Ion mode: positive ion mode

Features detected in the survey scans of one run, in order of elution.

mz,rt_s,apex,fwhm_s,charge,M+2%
666.233,120,4.1e0,4,-,-
352.110,120,2.0e0,4,-,-
117.935,120,7.0e0,7,-,-
307.075,121,3.0e1,4,-,-
410.086,121,2.0e0,6,-,-
246.850,121,2.0e0,2,-,-
210.943,121,5.1e0,4,-,-
157.032,121,2.0e0,6,-,-
187.970,122,4.1e0,4,-,-
258.148,122,1.3e1,3,-,-
116.075,122,1.2e1,4,-,-
114.978,122,1.0e1,6,-,-
100.508,122,3.0e0,3,-,-
133.111,123,3.4e1,6,-,-
116.068,123,7.1e0,5,-,-
241.159,125,1.3e1,3,-,-
141.000,125,3.0e0,5,-,-
154.993,125,1.0e1,4,-,-
130.967,126,3.6e1,10,-,-
156.956,126,4.1e0,3,-,-
111.969,128,7.7e0,5,-,-
112.955,128,7.1e0,6,-,-
155.968,129,3.0e0,4,-,-
422.120,129,1.5e1,3,-,-
397.057,129,4.1e0,5,-,-
127.040,129,4.1e0,6,-,-
102.094,130,1.2e1,4,-,-
156.965,130,8.1e0,2,-,-
114.975,131,1.6e1,3,-,-
110.011,131,7.1e0,4,-,-
111.983,134,8.3e0,6,-,-
111.024,134,1.8e1,4,-,-
130.013,134,6.1e0,5,-,-
139.961,135,6.1e0,4,-,-
179.080,135,5.0e0,3,-,-
358.214,136,1.5e1,3,-,-
151.106,136,8.2e0,4,-,-
347.187,136,5.1e0,4,-,-
112.956,136,8.1e0,5,-,-
128.034,136,3.0e0,3,-,-
